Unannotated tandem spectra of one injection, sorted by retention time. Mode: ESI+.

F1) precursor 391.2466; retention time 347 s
338.2705 (58), 265.2441 (74), 263.2441 (100), 245.2113 (77), 195.0693 (67), 191.1525 (67), 175.0997 (62), 164.1493 (76), 163.1312 (82), 149.0474 (63)

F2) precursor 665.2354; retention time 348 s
663.4353 (58), 663.3341 (12), 367.1601 (16), 353.1031 (14), 352.0227 (11), 351.1219 (69), 339.1163 (12), 338.1093 (15), 337.1025 (100), 334.1983 (11)

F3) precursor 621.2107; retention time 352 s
618.3441 (12), 540.0115 (18), 380.2121 (10), 338.1046 (56), 338.0775 (19), 337.1006 (100), 337.0360 (21), 307.1664 (12), 304.1912 (12), 260.1546 (11)

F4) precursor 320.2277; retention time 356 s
320.2243 (100), 301.2149 (85), 301.1801 (21), 231.2062 (20), 230.1512 (20), 205.0380 (18), 197.0106 (19), 163.0645 (20), 127.0766 (19), 109.0446 (19)

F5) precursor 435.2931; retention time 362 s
277.2094 (42), 255.1550 (56), 217.0998 (50), 184.0741 (42), 163.1299 (100), 163.0756 (79), 155.0716 (62), 145.1291 (43), 145.1093 (39), 89.0620 (47)

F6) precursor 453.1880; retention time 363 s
453.1867 (100), 451.3084 (5), 451.2769 (5), 437.3409 (10), 435.0669 (5), 403.2735 (5), 265.2204 (5), 203.0172 (7), 197.9820 (5), 195.0627 (6)

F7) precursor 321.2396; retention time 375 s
321.2385 (100), 305.2226 (18), 302.2222 (32), 281.0947 (16), 223.1439 (15), 185.0938 (15), 163.1477 (15), 143.1112 (16), 125.1361 (18), 97.0624 (16)

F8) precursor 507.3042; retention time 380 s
327.1999 (49), 291.2312 (70), 287.1537 (44), 221.1429 (37), 177.1150 (100), 149.0592 (44), 133.0875 (99), 127.1520 (44), 121.0698 (44), 89.0623 (66)

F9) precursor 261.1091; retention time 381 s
261.1093 (100), 243.1985 (10), 237.9328 (6), 208.1449 (8), 185.1503 (9), 175.1262 (7), 163.1519 (6)

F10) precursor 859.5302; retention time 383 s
859.5416 (100), 773.4019 (5), 718.6364 (6), 691.3920 (5), 519.2427 (6), 498.2758 (6), 479.2721 (5), 305.2482 (7), 221.1297 (6), 133.0844 (5)

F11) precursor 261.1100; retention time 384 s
243.2140 (84), 242.1712 (70), 231.2034 (62), 168.1517 (100), 159.1135 (92), 111.0752 (66)

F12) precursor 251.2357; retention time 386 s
235.1642 (35), 233.2296 (50), 233.1533 (54), 225.2108 (84), 206.1965 (52), 193.1467 (17), 109.1020 (100)

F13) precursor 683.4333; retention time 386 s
683.4372 (100), 367.1472 (10), 366.1365 (56), 365.1286 (24), 341.2578 (8), 341.1917 (7), 338.1052 (16), 337.1094 (23), 177.1123 (7), 111.1180 (12)

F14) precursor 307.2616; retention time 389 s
299.0768 (34), 217.1980 (54), 209.1575 (43), 195.1043 (35), 137.1206 (32), 135.1222 (38), 123.1081 (54), 109.0991 (34), 97.0593 (47), 95.0745 (100)

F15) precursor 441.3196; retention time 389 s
441.3150 (100), 422.3760 (14), 316.1850 (24), 315.1772 (73), 315.1345 (17), 247.2066 (17), 177.1133 (18), 165.0878 (14), 133.0834 (23), 89.0616 (13)

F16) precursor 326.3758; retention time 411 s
326.3740 (100), 308.2781 (1), 307.1960 (1), 292.2039 (1), 269.1069 (1), 265.2266 (1), 187.2274 (1), 186.2163 (6), 184.2128 (1), 161.0332 (1)

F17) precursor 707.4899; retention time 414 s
707.4886 (100), 704.5477 (2), 365.1322 (7), 355.2839 (7), 337.2646 (6), 264.2352 (5), 263.2357 (28), 246.2289 (2), 245.2263 (11), 179.1802 (2)

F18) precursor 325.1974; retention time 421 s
325.1970 (100), 323.2681 (1), 308.2575 (2), 291.2710 (2), 282.1422 (1), 247.2201 (2), 217.1429 (1), 178.1642 (2), 173.1262 (2), 97.1027 (2)

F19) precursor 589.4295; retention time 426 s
589.4282 (100), 587.4192 (3), 587.3611 (2), 513.2401 (2), 415.2706 (2), 393.3309 (2), 261.1185 (2), 256.2675 (4), 203.0729 (2), 127.0456 (2)

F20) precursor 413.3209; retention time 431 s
413.3203 (100), 411.3655 (22), 411.3280 (4), 411.2749 (3), 395.2228 (3), 353.2594 (3), 336.0834 (3), 218.1775 (3), 165.1328 (3), 162.1303 (3)

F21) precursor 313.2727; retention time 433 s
311.2505 (7), 283.2785 (6), 257.1538 (6), 232.1150 (10), 221.0806 (6), 149.0590 (100), 135.0858 (7), 123.1051 (7), 105.0314 (14), 97.0678 (6)

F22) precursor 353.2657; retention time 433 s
353.2613 (100), 351.2622 (6), 351.1218 (7), 262.2100 (6), 236.1965 (8), 209.1487 (6), 168.0818 (6), 129.0791 (6), 109.1015 (6), 99.1091 (7)

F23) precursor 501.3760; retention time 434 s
501.3749 (100), 499.3752 (16), 499.2515 (3), 483.3505 (4), 339.2908 (3), 315.1870 (4), 266.1763 (3), 261.1165 (4), 221.1321 (4), 143.0970 (3)

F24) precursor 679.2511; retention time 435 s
677.4835 (78), 677.2233 (5), 366.1406 (16), 366.0969 (7), 365.1368 (100), 365.0531 (4), 338.1043 (16), 337.1046 (47), 325.1821 (5), 177.1010 (4)

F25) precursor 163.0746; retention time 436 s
163.0751 (100), 105.0354 (98)

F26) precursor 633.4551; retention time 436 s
633.4568 (100), 631.4056 (21), 631.3633 (11), 613.4705 (6), 353.2325 (4), 353.1861 (4), 337.1063 (6), 251.1319 (4), 234.1894 (4), 229.1938 (6)

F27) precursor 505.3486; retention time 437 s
505.3467 (100), 503.4480 (5), 503.3860 (6), 503.3422 (10), 503.2644 (6), 502.3802 (6), 489.3716 (5), 338.1677 (5), 256.1734 (5), 173.1323 (5)

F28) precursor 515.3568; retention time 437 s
515.3586 (100), 513.3491 (41), 499.2487 (7), 497.3133 (7), 477.3358 (14), 319.2177 (7), 290.1816 (6), 283.2074 (8), 201.1423 (7), 187.1325 (7)

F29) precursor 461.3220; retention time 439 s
459.3719 (100), 458.3827 (83), 441.3706 (55), 440.3713 (47), 440.3323 (44), 423.3379 (30), 303.2643 (30), 287.2277 (30), 257.2266 (40), 149.1190 (34)

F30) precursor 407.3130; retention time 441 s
407.3109 (100), 405.2426 (64), 392.3520 (27), 391.3561 (34), 391.3217 (50), 377.3267 (28), 315.2703 (67), 223.1145 (27), 195.1211 (46), 188.0429 (30)

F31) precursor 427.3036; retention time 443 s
427.3026 (100), 425.3353 (12), 425.2686 (14), 339.3055 (10), 191.1433 (10), 177.1130 (9), 167.0568 (8), 161.1127 (8), 109.1010 (9), 93.0780 (9)

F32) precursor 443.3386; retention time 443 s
443.3338 (100), 441.3095 (16), 381.2382 (7), 315.0890 (9), 225.1328 (7), 217.1988 (7), 201.1297 (7), 179.0658 (6), 173.0940 (7), 95.0855 (10)

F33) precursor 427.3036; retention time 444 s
427.2983 (25), 425.2874 (100), 425.2060 (5), 409.3311 (2), 385.3535 (2), 289.2518 (3), 281.1749 (2)

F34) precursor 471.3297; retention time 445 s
471.3257 (100), 469.3355 (15), 454.3377 (20), 453.3250 (11), 413.3665 (18), 373.2430 (11), 269.1860 (12), 261.1042 (19), 261.0729 (13), 190.1247 (15)

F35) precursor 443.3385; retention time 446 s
443.3330 (100), 441.3451 (37), 441.3126 (36), 425.3406 (19), 425.2916 (12), 389.1729 (35), 235.1695 (16), 215.1729 (13), 107.0854 (13), 95.0852 (18)

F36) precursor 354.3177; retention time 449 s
354.3190 (100), 337.3170 (27), 337.2347 (33), 333.3116 (30), 331.3033 (47), 280.2237 (34), 265.2462 (42), 263.2243 (32), 179.0974 (29), 107.0848 (29)

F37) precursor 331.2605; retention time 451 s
331.2574 (100), 329.2814 (20), 329.2421 (17), 215.1873 (15), 215.0570 (15), 203.1297 (19), 201.1266 (18), 151.0987 (15), 149.0590 (45), 93.0765 (17)

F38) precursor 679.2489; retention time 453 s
677.4937 (6), 677.4531 (11), 676.3850 (5), 676.3436 (6), 367.1067 (6), 366.1470 (24), 365.1360 (100), 338.1060 (14), 337.1039 (32), 337.0053 (5)

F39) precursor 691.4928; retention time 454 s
691.4908 (100), 689.4653 (11), 689.3348 (6), 688.4970 (15), 688.4539 (7), 688.4091 (12), 675.4821 (8), 656.3876 (6), 220.8421 (7), 126.0995 (8)

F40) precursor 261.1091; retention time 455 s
261.1086 (100), 261.0318 (3)

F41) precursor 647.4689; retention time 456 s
647.4693 (100), 645.3293 (10), 644.4667 (15), 644.4321 (11), 644.4150 (12), 631.5266 (15), 337.0932 (49), 291.1925 (10), 279.2069 (10), 207.1012 (13)

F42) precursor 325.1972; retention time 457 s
325.1985 (100), 323.2655 (3), 323.1727 (4), 289.1801 (3), 269.1223 (3), 266.0003 (5), 183.1330 (4), 137.9994 (4), 122.0378 (3), 114.0476 (4)

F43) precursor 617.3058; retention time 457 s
617.3032 (100), 615.3226 (10), 431.2765 (11), 389.1764 (15), 331.1012 (10), 315.0939 (10), 271.0930 (9), 269.1284 (11), 201.1642 (10), 179.0663 (9)

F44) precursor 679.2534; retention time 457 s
677.4679 (13), 676.4783 (10), 676.4314 (13), 423.2910 (10), 366.1437 (23), 366.1092 (10), 365.1311 (100), 338.1122 (10), 337.1061 (36), 97.0764 (9)

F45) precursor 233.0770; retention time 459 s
233.0769 (100), 230.2406 (3), 123.1197 (7)

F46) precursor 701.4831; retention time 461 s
699.4969 (100), 698.4288 (90), 688.4975 (79), 589.3568 (95), 581.4166 (77), 407.1966 (79), 387.2520 (82), 325.1714 (73), 261.1014 (100), 177.1148 (98)

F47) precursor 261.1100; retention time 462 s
261.1095 (100), 245.2203 (4), 245.1824 (3), 184.0954 (4), 149.1376 (4)

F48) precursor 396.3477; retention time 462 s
394.2242 (50), 381.2928 (49), 290.2953 (46), 189.1691 (56), 159.0980 (55), 155.1113 (55), 145.0877 (47), 135.1120 (60), 132.0905 (54), 91.0563 (100)

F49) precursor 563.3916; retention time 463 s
563.3961 (76), 409.2552 (16), 309.2767 (34), 298.1381 (49), 284.2639 (20), 283.2614 (50), 267.1522 (33), 265.2558 (66), 251.1250 (52), 207.1341 (100)

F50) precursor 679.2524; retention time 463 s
677.4298 (11), 677.3340 (7), 676.4960 (8), 676.4114 (8), 367.1288 (8), 366.1347 (20), 365.1353 (100), 338.1060 (13), 337.1085 (43), 221.1030 (6)

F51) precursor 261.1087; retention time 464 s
261.1096 (100), 189.1542 (8), 186.1229 (9), 163.1523 (14)

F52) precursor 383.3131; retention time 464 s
383.3123 (100), 381.3232 (9), 381.2780 (12), 367.3393 (11), 359.1985 (9), 227.1174 (10), 179.1619 (11), 127.1070 (10), 121.1010 (10), 97.0633 (9)

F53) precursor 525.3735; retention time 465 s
525.3780 (100), 523.3591 (30), 522.4345 (5), 339.2863 (12), 336.3075 (5), 263.0583 (9), 227.1267 (5), 217.2006 (5), 211.1025 (6), 110.1068 (5)

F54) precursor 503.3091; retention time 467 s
503.3069 (58), 501.3593 (41), 501.2882 (33), 483.3607 (53), 313.2788 (50), 278.1946 (23), 246.1219 (23), 245.1379 (100), 227.1255 (54), 195.1330 (19)

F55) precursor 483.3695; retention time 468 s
483.3714 (100), 481.3536 (16), 450.3678 (4), 313.2777 (4), 193.1115 (4), 189.1091 (11), 141.0864 (4), 125.0996 (6), 123.0324 (4), 97.1052 (4)

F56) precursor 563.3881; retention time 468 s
563.3888 (67), 561.4052 (15), 298.1318 (30), 283.2640 (59), 267.1577 (52), 265.2492 (39), 261.0996 (17), 249.1497 (16), 207.1342 (100), 207.1003 (42)

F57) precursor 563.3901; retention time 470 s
561.3789 (24), 298.1427 (45), 298.1005 (20), 283.2498 (47), 281.1358 (30), 265.2467 (28), 251.1308 (41), 208.1376 (27), 207.1286 (100), 185.1438 (23)

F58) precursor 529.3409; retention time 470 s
526.3551 (41), 509.4135 (59), 455.2527 (32), 381.1808 (36), 360.3000 (55), 343.2266 (34), 339.2873 (34), 325.1324 (84), 251.0539 (100), 245.1408 (33)

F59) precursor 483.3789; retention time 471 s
481.3558 (100), 438.3933 (13), 411.2141 (16), 337.1648 (27), 311.1850 (18), 157.0664 (23), 147.1208 (14), 125.0661 (14), 93.0635 (13), 91.0549 (14)

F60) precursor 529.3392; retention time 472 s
527.3883 (33), 509.3817 (92), 455.2680 (35), 381.1862 (67), 325.1295 (79), 269.0740 (30), 251.1199 (27), 251.0562 (92), 227.1257 (100), 195.0663 (57)

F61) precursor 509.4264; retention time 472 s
507.3636 (54), 468.4327 (64), 467.4132 (100), 337.3190 (49), 307.1818 (46), 296.2966 (49), 270.1790 (47), 227.0635 (45), 127.1179 (57), 125.0906 (48)

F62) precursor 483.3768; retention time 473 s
483.3746 (100), 481.3507 (28), 481.3098 (14), 480.4035 (10), 463.3380 (8), 455.3155 (8), 439.3271 (8), 310.2779 (8), 267.1842 (8), 168.1298 (9)

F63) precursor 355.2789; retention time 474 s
355.2835 (100), 331.2963 (45), 310.2897 (13), 266.2589 (13), 222.0553 (18), 163.1432 (16), 156.9797 (16), 113.0620 (18), 111.0654 (22), 95.0183 (19)

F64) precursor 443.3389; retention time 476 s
443.3333 (100), 441.3156 (30), 425.3186 (18), 409.3157 (22), 315.0872 (20), 241.1613 (32), 197.1439 (17), 173.1003 (19), 139.0767 (16), 109.1029 (20)

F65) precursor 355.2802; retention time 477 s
355.2752 (100), 317.2927 (19), 279.2538 (22), 256.2611 (23), 237.1316 (23), 219.2009 (20), 179.1063 (21), 163.1434 (22), 111.1038 (23), 99.0700 (30)

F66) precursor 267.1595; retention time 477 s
249.0926 (91), 231.0239 (57), 158.9358 (100), 152.0719 (91), 106.0219 (35), 95.0853 (96)

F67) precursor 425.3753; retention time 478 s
425.3691 (100), 407.3561 (65), 271.2450 (42), 203.1765 (48), 189.1602 (35), 175.1468 (44), 151.1582 (32), 149.1332 (41), 137.1309 (39), 109.0993 (44)

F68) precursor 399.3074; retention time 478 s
397.7591 (45), 397.3404 (73), 397.3038 (100), 381.2976 (43), 381.2543 (45), 227.1447 (45), 215.1794 (42), 213.0021 (58), 125.1341 (43), 109.0379 (54)

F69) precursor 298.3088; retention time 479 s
280.2138 (59), 239.2107 (79), 237.2504 (54), 233.2125 (89), 230.2150 (100), 181.1599 (58), 158.1093 (54), 157.0679 (82), 137.1353 (62), 125.0949 (74)

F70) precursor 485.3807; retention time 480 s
483.4015 (67), 483.3718 (84), 427.2631 (64), 366.2735 (73), 306.2375 (64), 240.0192 (100), 199.1408 (83), 191.1063 (63), 166.1531 (64), 119.0791 (64)

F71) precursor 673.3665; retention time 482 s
673.3593 (100), 671.4658 (21), 617.3042 (8), 429.2658 (7), 408.2112 (12), 407.2153 (22), 175.1399 (10), 157.1124 (8), 117.0934 (10), 108.0852 (8)

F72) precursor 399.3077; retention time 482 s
397.3300 (99), 397.2993 (100), 397.2274 (35), 382.3583 (31), 312.2958 (30), 217.1503 (32), 176.0111 (37), 175.0088 (38), 163.0775 (40), 97.0635 (36)

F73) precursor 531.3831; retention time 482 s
529.3952 (100), 529.3311 (41), 382.1837 (36), 381.1996 (69), 372.2130 (36), 325.1084 (35), 189.1667 (39), 187.1360 (40), 175.1309 (34), 173.1400 (36)

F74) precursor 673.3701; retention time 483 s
671.4960 (100), 671.4263 (87), 670.4439 (67), 407.2028 (60), 389.2239 (48), 314.2852 (48), 275.2207 (61), 233.1691 (47), 205.0941 (49), 107.0821 (65)

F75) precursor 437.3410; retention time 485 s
437.3421 (100), 435.3392 (6), 435.3008 (7), 318.2126 (4), 271.2040 (4), 227.1060 (4), 185.1399 (4), 183.1174 (4), 178.1305 (4), 152.0564 (4)

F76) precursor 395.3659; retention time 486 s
395.3622 (100), 299.2631 (17), 241.1813 (16), 195.1177 (13), 173.1360 (22), 159.1158 (20), 147.1181 (15), 145.0994 (17), 139.1525 (16), 91.0572 (16)

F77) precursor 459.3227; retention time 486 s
459.3270 (100), 457.3531 (13), 457.2549 (8), 424.3544 (10), 320.1482 (8), 287.1922 (8), 271.2065 (8), 242.1861 (8), 115.0398 (8), 97.0994 (8)

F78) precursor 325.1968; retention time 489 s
325.1968 (100), 285.2878 (5), 284.9745 (6), 270.1414 (8), 267.1579 (10), 265.2515 (5), 211.1497 (10), 209.1721 (9), 165.1112 (2), 95.0460 (10)

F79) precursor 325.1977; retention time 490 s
325.2009 (100), 285.2781 (23), 267.2792 (11), 265.2406 (7), 215.1960 (5), 143.1471 (8), 123.1154 (7), 121.0956 (7), 111.0269 (6), 97.1039 (6)

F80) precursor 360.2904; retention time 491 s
343.2935 (11), 244.1962 (11), 163.0713 (43), 151.1031 (7), 98.0601 (100), 98.0287 (11)

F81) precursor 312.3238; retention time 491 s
312.3220 (100), 296.1866 (7), 237.1399 (7), 236.8652 (11), 203.1414 (11), 137.0995 (13), 105.0316 (11)

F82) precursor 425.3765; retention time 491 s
425.3722 (100), 407.3577 (44), 245.2258 (34), 217.1643 (15), 205.1932 (33), 191.1798 (13), 189.1629 (28), 180.9914 (24), 163.1467 (20), 109.1031 (21)

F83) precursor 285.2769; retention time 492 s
285.2753 (100), 243.2308 (11), 230.2204 (19), 201.1704 (13), 195.1661 (14), 187.1734 (9), 164.0600 (16), 159.1392 (11), 121.0962 (14), 98.1046 (16)

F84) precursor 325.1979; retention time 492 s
307.1848 (26), 303.2808 (30), 285.2776 (100), 267.2347 (24), 260.1419 (22), 183.0945 (27), 147.9736 (36), 143.1013 (33), 95.0877 (30), 88.0785 (25)

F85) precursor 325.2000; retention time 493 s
325.1986 (100), 285.2626 (10), 285.2314 (7), 265.1973 (8), 256.2640 (28), 254.2389 (6), 243.8637 (9), 184.1693 (14), 166.1503 (4), 145.1234 (7)

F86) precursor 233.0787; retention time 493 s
233.0787 (100), 218.4212 (5), 173.1336 (9)

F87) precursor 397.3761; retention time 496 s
397.3806 (100), 300.2714 (19), 299.2941 (18), 287.2602 (19), 270.1983 (19), 229.1926 (26), 191.1836 (23), 174.1255 (17), 141.0889 (18), 135.1101 (19)

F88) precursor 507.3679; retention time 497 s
507.3668 (100), 505.3833 (28), 413.3784 (14), 311.1164 (14), 299.1540 (12), 226.1499 (15), 177.1108 (17), 141.0471 (17), 99.0565 (16), 93.0692 (14)

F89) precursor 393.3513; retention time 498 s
393.3528 (100), 375.3097 (13), 309.2517 (22), 253.1909 (19), 229.2006 (19), 221.2155 (13), 197.1337 (24), 157.0997 (15), 139.1504 (28), 83.0807 (15)

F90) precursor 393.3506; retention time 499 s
295.2499 (26), 253.2023 (31), 247.2442 (15), 238.1543 (18), 189.1677 (23), 187.1507 (19), 139.1406 (28), 95.0531 (20), 83.0861 (100), 81.0686 (19)

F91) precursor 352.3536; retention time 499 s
352.3557 (100), 331.3050 (13), 320.2970 (11), 185.1476 (14), 152.0912 (11), 151.0977 (12), 128.1025 (10), 109.0973 (9), 88.1135 (10), 88.0989 (10)

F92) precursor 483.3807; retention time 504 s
483.3743 (100), 481.3755 (12), 468.3653 (11), 307.1992 (8), 248.9832 (9), 215.1271 (13), 198.1823 (9), 159.1181 (9), 125.0948 (8), 121.0649 (8)

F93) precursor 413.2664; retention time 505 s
413.2606 (100), 411.3567 (34), 396.3779 (18), 395.3701 (36), 253.1937 (12), 249.2630 (11), 189.0185 (11), 173.1299 (20), 159.1169 (27), 97.0625 (10)

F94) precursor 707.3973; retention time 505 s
707.3876 (100), 705.5009 (18), 613.3772 (17), 575.2994 (20), 366.1343 (20), 333.0461 (20), 305.0354 (22), 287.0318 (19), 175.1311 (31), 117.0911 (28)

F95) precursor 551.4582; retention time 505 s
533.4017 (19), 296.2210 (33), 295.2258 (100), 277.2097 (89), 259.2036 (25), 240.2394 (16), 239.2346 (32), 235.1171 (15), 196.1216 (19), 195.1283 (22)

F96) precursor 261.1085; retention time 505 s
261.1085 (100), 216.1141 (15)

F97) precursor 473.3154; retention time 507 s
473.3126 (80), 417.2254 (42), 365.3243 (26), 362.2031 (40), 361.1955 (100), 307.2606 (48), 305.1309 (54), 263.2521 (25), 249.0705 (39), 209.0881 (28)

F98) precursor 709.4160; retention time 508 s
709.4108 (100), 707.4923 (20), 707.3957 (46), 465.2997 (6), 379.2724 (6), 366.1418 (10), 365.1302 (23), 257.1947 (7), 224.0140 (6), 173.1264 (7)

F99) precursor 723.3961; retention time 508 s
723.4027 (100), 721.5535 (9), 719.5259 (9), 667.3269 (13), 619.3507 (8), 555.2125 (9), 509.3732 (8), 413.3622 (9), 365.1749 (8), 289.0694 (8)

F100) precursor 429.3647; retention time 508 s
429.3689 (77), 427.3587 (100), 427.2928 (15), 411.3797 (20), 411.3360 (17), 411.2817 (15), 385.1960 (13), 369.4023 (14), 177.1232 (13), 97.0694 (15)

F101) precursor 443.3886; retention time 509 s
441.3810 (100), 441.3442 (81), 397.2920 (46), 231.1412 (49), 206.1639 (43), 203.1781 (43), 183.1165 (41), 167.0640 (51), 159.0893 (42), 97.0998 (52)

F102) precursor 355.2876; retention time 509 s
353.3116 (59), 353.2660 (24), 307.3073 (55), 287.1568 (36), 163.0621 (71), 142.1141 (78), 128.1363 (58), 117.0845 (56), 97.0975 (100), 97.0645 (64)

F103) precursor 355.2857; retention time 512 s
355.2816 (100), 353.2332 (16), 353.2003 (8), 281.1204 (10), 222.0645 (12), 219.7871 (5)

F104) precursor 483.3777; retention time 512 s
483.3719 (100), 481.3888 (18), 481.3106 (16), 450.3207 (12), 445.2921 (12), 245.2250 (14), 210.1931 (14), 191.1756 (11), 99.0349 (19), 97.0890 (19)

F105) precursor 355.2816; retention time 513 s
355.2816 (100), 353.2767 (17), 332.2874 (10), 331.2893 (11), 273.2245 (22), 260.2579 (15), 251.1958 (11), 245.2122 (11), 83.0878 (17)

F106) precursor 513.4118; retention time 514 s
513.4058 (100), 511.2818 (9), 318.2098 (9), 270.1815 (14), 265.2162 (10), 250.1928 (10), 228.1314 (10), 181.0692 (8), 153.1651 (10), 129.0582 (8)

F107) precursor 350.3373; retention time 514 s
350.3354 (100), 342.7655 (17), 306.8921 (15), 263.1032 (13), 240.1891 (10), 191.1749 (18), 154.1177 (16)

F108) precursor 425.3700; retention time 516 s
423.3483 (52), 367.1900 (100), 329.2713 (78), 285.2561 (64), 246.1942 (52), 205.2035 (55), 205.1793 (46), 198.9852 (82), 181.0010 (57), 163.1500 (74)

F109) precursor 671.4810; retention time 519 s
671.4827 (100), 669.4960 (27), 571.3801 (18), 489.3908 (15), 415.1819 (14), 394.2958 (14), 335.2203 (30), 311.2638 (14), 149.0582 (13), 127.1104 (17)

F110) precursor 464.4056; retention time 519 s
464.4091 (100), 446.3229 (12), 428.3684 (15), 330.2100 (11), 308.2949 (14), 290.2725 (17), 283.2488 (11), 180.1530 (12), 156.1344 (20), 93.0616 (10)

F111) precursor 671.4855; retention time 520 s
671.4868 (100), 669.4897 (26), 668.5366 (16), 653.5052 (16), 653.4670 (14), 511.4247 (12), 424.3658 (15), 387.2455 (14), 149.0648 (13), 95.0856 (16)

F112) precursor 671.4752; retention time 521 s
671.4837 (100), 653.5009 (32), 512.4214 (20), 511.3874 (30), 387.2619 (43), 387.2445 (47), 369.2315 (27), 341.3065 (24), 339.2862 (20), 312.3000 (20)

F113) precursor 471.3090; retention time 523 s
471.3053 (100), 469.3643 (28), 468.3747 (23), 411.3284 (18), 277.1589 (10), 268.2687 (10), 203.1768 (12), 179.1574 (11), 175.1494 (14), 111.1199 (11)

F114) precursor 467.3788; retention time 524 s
467.3773 (91), 465.4094 (46), 465.3690 (100), 448.3391 (30), 429.3828 (26), 184.2102 (33), 176.1203 (23), 143.0854 (23), 127.1132 (27), 97.1019 (30)

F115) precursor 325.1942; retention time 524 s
325.1980 (100), 323.3938 (4), 323.1778 (13), 283.2790 (23), 280.1281 (13), 213.1262 (13)

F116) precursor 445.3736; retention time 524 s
443.3282 (58), 427.4012 (38), 427.3583 (71), 361.2759 (37), 231.1348 (51), 230.1734 (38), 219.2019 (38), 203.1778 (54), 165.0913 (100), 139.0739 (46)

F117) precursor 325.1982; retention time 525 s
325.1968 (100), 309.2190 (4), 291.1544 (3), 267.1646 (3), 198.1176 (5), 191.0989 (5), 186.2133 (4), 178.1805 (2), 168.1112 (4), 136.9935 (6)

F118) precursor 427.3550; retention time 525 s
425.3811 (59), 411.3753 (47), 410.3484 (100), 409.3512 (75), 409.2452 (56), 269.1862 (65), 173.0911 (98), 165.1663 (65), 165.0930 (54), 111.1189 (69)

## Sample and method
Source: Homo sapiens
MS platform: maXis
Run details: treatment: decomposition of donor body outdoors; method: reverse phase C18, positive ESI, maXis II; material: skin swab; extract: 80% methanol; clinical group: deceased
Title: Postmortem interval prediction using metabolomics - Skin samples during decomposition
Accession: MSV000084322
